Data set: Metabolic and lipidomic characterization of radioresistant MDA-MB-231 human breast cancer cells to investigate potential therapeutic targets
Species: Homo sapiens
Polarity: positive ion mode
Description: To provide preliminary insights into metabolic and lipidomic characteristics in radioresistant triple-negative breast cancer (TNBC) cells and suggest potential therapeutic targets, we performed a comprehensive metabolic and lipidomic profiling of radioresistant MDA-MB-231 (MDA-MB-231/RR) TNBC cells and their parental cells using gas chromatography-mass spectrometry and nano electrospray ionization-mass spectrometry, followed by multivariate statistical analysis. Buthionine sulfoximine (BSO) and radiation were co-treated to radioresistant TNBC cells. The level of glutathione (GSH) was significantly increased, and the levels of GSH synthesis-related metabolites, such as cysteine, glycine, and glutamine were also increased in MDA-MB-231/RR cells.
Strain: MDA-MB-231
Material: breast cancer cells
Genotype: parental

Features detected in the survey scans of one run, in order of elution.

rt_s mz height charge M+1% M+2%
14 793.1 2.0e4 - - -
14 748.7 1.9e4 1 68 -
14 807.6 1.7e4 - - -
14 632.0 1.6e4 - - -
14 597.2 1.6e4 - - -
14 648.6 1.5e4 - - -
14 816.7 2.6e4 - - -
14 759.1 2.5e4 - - -
14 776.2 2.1e4 - - -
14 797.6 2.0e4 - - -
14 706.5 2.0e4 - - -
14 768.4 2.0e4 - - -
14 1032.2 1.7e4 - - -
14 744.4 1.6e4 1 65 -
14 933.3 1.6e4 - - -
14 1036.5 2.9e4 - - -
14 833.3 1.7e4 - - -
14 563.3 2.7e4 - - -
14 1014.7 2.2e4 - - -
14 641.7 1.9e4 1 59 -
14 824.5 1.9e4 - - -
14 754.5 1.8e4 - - -
14 1007.1 1.6e4 - - -
14 600.3 1.6e4 - - -
14 825.9 1.6e4 - - -
14 703.6 1.6e4 - - -
14 640.0 1.6e4 - - -
14 1009.8 3.0e4 - - -
14 609.5 1.8e4 - - -
14 606.9 1.8e4 - - -
14 1069.9 1.7e4 - - -
14 809.8 1.7e4 - - -
14 718.9 1.5e4 - - -
14 508.6 2.5e4 - - -
14 844.3 1.9e4 - - -
14 657.2 1.6e4 - - -
15 824.0 2.2e4 - - -
15 756.7 1.9e4 1 63 -
15 808.8 1.8e4 - - -
15 590.8 1.7e4 - - -
15 835.9 1.7e4 - - -
15 748.4 1.6e4 - - -
15 1086.4 1.6e4 1 60 -
15 680.1 2.0e4 - - -
15 987.3 1.8e4 - - -
15 564.5 1.7e4 - - -
15 799.9 3.0e4 - - -
15 734.8 2.7e4 - - -
15 783.5 2.6e4 - - -
15 1071.5 2.1e4 1 75 -
15 835.3 2.0e4 - - -
15 504.6 2.0e4 - - -
15 707.0 1.9e4 - - -
15 811.3 1.9e4 - - -
15 677.2 1.8e4 - - -
15 592.0 1.8e4 - - -
15 1070.4 1.7e4 - - -
15 780.5 1.7e4 - - -
15 1027.1 1.6e4 - - -
15 777.1 1.5e4 - - -
15 1058.5 1.9e4 - - -
15 746.2 1.8e4 - - -
15 735.5 1.7e4 - - -
15 631.3 1.6e4 - - -
15 763.4 1.6e4 1 72 -
15 748.3 1.5e4 - - -
15 805.3 2.7e4 - - -
15 1054.5 1.9e4 - - -
15 769.4 1.7e4 1 72 -
15 722.2 1.7e4 - - -
15 596.3 1.7e4 - - -
15 1056.4 1.6e4 - - -
15 704.8 1.6e4 - - -
15 642.4 1.5e4 - - -
15 792.2 1.5e4 - - -
15 843.9 2.3e4 - - -
15 831.9 2.2e4 - - -
15 1168.3 2.1e4 - - -
15 1041.3 1.9e4 - - -
15 580.2 1.7e4 - - -
15 480.6 1.6e4 - - -
15 611.7 2.4e4 - - -
15 579.3 2.2e4 - - -
15 630.9 1.6e4 - - -
15 959.9 1.5e4 - - -
15 585.1 2.5e4 - - -
15 1036.1 2.4e4 - - -
15 832.4 2.3e4 - - -
15 835.1 2.3e4 - - -
15 614.8 2.1e4 - - -
15 777.5 1.6e4 - - -
15 806.8 1.5e4 - - -
15 747.9 1.5e4 - - -
16 1129.0 2.0e4 - - -
16 1039.9 1.8e4 - - -
16 781.7 1.6e4 - - -
16 671.2 1.5e4 - - -
16 718.5 2.7e4 1 62 -
16 985.3 2.3e4 - - -
16 796.6 1.9e4 - - -
16 775.8 1.9e4 - - -
16 684.1 1.5e4 - - -
16 670.9 1.5e4 - - -
16 624.9 2.7e4 - - -
16 833.0 2.4e4 - - -
16 576.1 2.3e4 - - -
16 748.5 2.2e4 - - -
16 795.5 2.0e4 - - -
16 1061.1 2.6e4 1 37 -
16 895.6 2.5e4 1 78 -
16 624.7 1.7e4 - - -
16 1027.9 1.6e4 - - -
16 1060.3 1.6e4 1 89 -
16 1089.4 1.5e4 - - -
16 1037.7 2.2e4 - - -
16 626.2 2.2e4 - - -
16 1071.7 2.1e4 - - -
16 1034.2 1.9e4 - - -
16 841.1 1.7e4 - - -
16 838.8 1.6e4 - - -
16 731.4 1.6e4 - - -
16 532.9 1.5e4 - - -
16 679.3 1.5e4 - - -
16 774.8 2.3e4 - - -
16 585.4 1.9e4 - - -
16 628.0 1.7e4 1 65 -
16 830.6 1.5e4 - - -
16 508.5 2.3e4 - - -
16 1054.1 1.7e4 1 75 -
16 773.5 1.6e4 - - -
16 523.2 1.6e4 - - -
16 580.3 1.6e4 - - -
16 624.0 1.5e4 - - -
16 563.5 2.5e4 - - -
16 608.2 2.3e4 - - -
16 616.9 2.0e4 - - -
16 742.4 1.9e4 - - -
16 1008.5 1.8e4 - - -
16 865.0 1.6e4 - - -
16 686.0 1.6e4 - - -
16 597.3 1.6e4 - - -
17 1037.1 2.4e4 - - -
17 806.5 2.3e4 - - -
17 775.0 2.1e4 - - -
17 1087.9 1.8e4 - - -
17 808.6 2.9e4 - - -
17 747.5 2.4e4 - - -
17 797.3 2.1e4 - - -
17 840.9 2.1e4 - - -
17 826.0 2.1e4 - - -
17 719.5 1.9e4 - - -
17 756.5 1.9e4 - - -
17 1027.1 1.6e4 - - -
17 746.3 2.7e4 - - -
17 820.9 2.6e4 - - -
17 848.6 1.8e4 1 59 -
17 744.6 1.8e4 - - -
17 598.6 1.8e4 - - -
17 598.3 1.7e4 - - -
17 583.3 1.6e4 - - -
17 783.2 1.6e4 - - -
17 703.6 2.1e4 - - -
17 1070.8 1.7e4 - - -
17 1043.4 1.7e4 1 74 -
17 640.0 1.5e4 - - -
17 592.5 2.5e4 - - -
17 774.5 2.4e4 - - -
17 772.7 2.3e4 - - -
17 798.8 2.1e4 - - -
17 799.0 2.1e4 - - -
17 1032.3 1.8e4 - - -
17 842.4 1.7e4 - - -
17 812.0 1.6e4 - - -
17 628.2 1.6e4 - - -
17 647.4 1.5e4 - - -
17 782.2 2.7e4 - - -
17 776.3 2.5e4 - - -
17 1030.5 1.9e4 - - -
17 687.3 1.7e4 - - -
17 523.4 1.7e4 - - -
17 671.6 1.7e4 - - -
17 614.5 1.7e4 - - -
17 580.8 1.6e4 - - -
17 748.2 1.5e4 - - -
17 983.2 1.5e4 - - -
17 1038.8 1.5e4 - - -
17 759.8 2.6e4 - - -
17 824.0 2.5e4 - - -
17 594.5 2.4e4 - - -
17 704.5 2.4e4 - - -
17 1129.7 2.0e4 - - -
17 840.6 1.9e4 - - -
17 632.8 1.9e4 - - -
17 577.3 1.9e4 - - -
17 826.9 1.5e4 - - -
17 592.0 2.0e4 - - -
17 633.2 1.7e4 - - -
17 1072.1 1.6e4 - - -
17 1087.4 1.6e4 - - -
17 1015.5 1.5e4 - - -
